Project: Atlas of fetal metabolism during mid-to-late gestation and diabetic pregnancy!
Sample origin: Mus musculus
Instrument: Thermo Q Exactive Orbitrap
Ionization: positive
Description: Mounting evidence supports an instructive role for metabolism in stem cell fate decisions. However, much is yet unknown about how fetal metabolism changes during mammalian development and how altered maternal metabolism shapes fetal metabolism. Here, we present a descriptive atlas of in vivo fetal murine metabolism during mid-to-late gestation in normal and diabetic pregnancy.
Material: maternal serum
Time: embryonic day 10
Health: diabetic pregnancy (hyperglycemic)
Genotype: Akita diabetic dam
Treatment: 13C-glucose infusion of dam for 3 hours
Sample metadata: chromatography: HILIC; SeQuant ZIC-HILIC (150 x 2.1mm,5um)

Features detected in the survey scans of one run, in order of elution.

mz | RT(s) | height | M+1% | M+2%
900.7656 | 1006 | 2.1e5 | - | -
608.8000 | 1006 | 1.8e5 | - | -
754.7825 | 1006 | 1.8e5 | - | -
692.7819 | 1006 | 1.6e5 | - | -
128.9334 | 1006 | 1.3e5 | - | -
690.8090 | 1006 | 1.3e5 | - | -
714.7651 | 1006 | 1.3e5 | - | -
630.7832 | 1006 | 1.3e5 | - | -
144.9333 | 1006 | 1.3e5 | - | -
502.8101 | 1006 | 1.2e5 | - | -
546.8007 | 1006 | 1.2e5 | - | -
984.7470 | 1006 | 1.2e5 | - | -
637.8276 | 1006 | 1.2e5 | - | -
568.7826 | 1006 | 1.1e5 | - | -
878.7837 | 1006 | 9.9e4 | - | -
838.7640 | 1006 | 9.3e4 | - | -
566.8369 | 1006 | 8.3e4 | - | -
962.7648 | 1006 | 7.2e4 | - | -
374.8658 | 1006 | 7.0e4 | - | -
628.8371 | 1006 | 6.2e4 | - | -
652.7641 | 1006 | 6.0e4 | - | -
127.9693 | 1006 | 4.8e4 | - | -
398.8447 | 1006 | 4.8e4 | - | -
273.9512 | 1006 | 3.6e4 | - | -
726.7925 | 1009 | 3.0e5 | - | -
144.9452 | 1009 | 3.0e5 | - | -
748.7745 | 1009 | 2.9e5 | - | -
602.7925 | 1009 | 2.6e5 | - | -
478.7923 | 1009 | 2.3e5 | - | -
686.7742 | 1009 | 2.3e5 | - | -
224.9116 | 1009 | 2.0e5 | - | -
832.7571 | 1009 | 1.8e5 | - | -
540.7923 | 1009 | 1.5e5 | - | -
810.7744 | 1009 | 1.4e5 | - | -
770.7563 | 1009 | 1.3e5 | - | -
916.7383 | 1009 | 1.2e5 | - | -
128.9627 | 1009 | 1.2e5 | - | -
292.9068 | 1009 | 1.0e5 | - | -
708.7560 | 1009 | 9.5e4 | - | -
358.8522 | 1009 | 7.4e4 | - | -
128.9414 | 1009 | 7.0e4 | - | -
562.7754 | 1009 | 6.9e4 | - | -
270.8991 | 1009 | 5.1e4 | - | -
412.8208 | 1013 | 3.3e5 | - | -
518.8106 | 1013 | 3.0e5 | - | -
680.7664 | 1013 | 2.6e5 | - | -
456.8104 | 1013 | 2.5e5 | - | -
764.7480 | 1013 | 2.0e5 | - | -
308.8546 | 1013 | 2.0e5 | - | -
742.7662 | 1013 | 1.6e5 | - | -
702.7478 | 1013 | 1.4e5 | - | -
848.7304 | 1013 | 1.3e5 | - | -
618.7660 | 1013 | 1.1e5 | - | -
582.8095 | 1013 | 9.2e4 | - | -
184.9111 | 1013 | 8.5e4 | - | -
374.8259 | 1013 | 8.1e4 | - | -
646.7582 | 1013 | 7.7e4 | - | -
724.7297 | 1013 | 6.9e4 | - | -
498.8270 | 1013 | 6.9e4 | - | -
578.7499 | 1013 | 4.5e4 | - | -
512.8026 | 1016 | 3.3e5 | - | -
284.8750 | 1016 | 3.2e5 | - | -
388.8020 | 1016 | 3.0e5 | - | -
144.8806 | 1016 | 2.9e5 | - | -
80.9541 | 1016 | 2.8e5 | - | -
658.7845 | 1016 | 2.3e5 | - | -
450.8024 | 1016 | 2.3e5 | - | -
246.8808 | 1016 | 2.0e5 | - | -
428.7951 | 1016 | 1.9e5 | - | -
576.8010 | 1016 | 1.9e5 | - | -
534.7841 | 1016 | 1.7e5 | - | -
144.9746 | 1016 | 1.6e5 | - | -
308.8805 | 1016 | 1.3e5 | - | -
472.7843 | 1016 | 1.3e5 | - | -
550.7581 | 1016 | 1.0e5 | - | -
184.8524 | 1016 | 9.4e4 | - | -
112.9797 | 1016 | 9.3e4 | - | -
392.8622 | 1016 | 7.4e4 | - | -
510.7407 | 1016 | 7.0e4 | - | -
152.9716 | 1016 | 5.5e4 | - | -
286.8730 | 1016 | 5.3e4 | - | -
78.9485 | 1016 | 5.2e4 | - | -
160.9126 | 1016 | 5.2e4 | - | -
78.9375 | 1016 | 4.9e4 | - | -
612.7584 | 1019 | 2.9e5 | - | -
346.8362 | 1019 | 2.9e5 | - | -
528.7765 | 1019 | 2.4e5 | - | -
674.7585 | 1019 | 1.8e5 | - | -
160.8463 | 1019 | 1.7e5 | - | -
430.8183 | 1019 | 1.7e5 | - | -
592.7746 | 1019 | 1.7e5 | - | -
712.7139 | 1019 | 1.6e5 | - | -
368.8181 | 1019 | 1.6e5 | - | -
404.7759 | 1019 | 1.6e5 | - | -
324.8286 | 1019 | 1.5e5 | - | -
466.7763 | 1019 | 1.4e5 | - | -
160.9244 | 1019 | 1.3e5 | - | -
408.8363 | 1019 | 1.0e5 | - | -
124.9435 | 1019 | 9.6e4 | - | -
614.7567 | 1019 | 9.1e4 | - | -
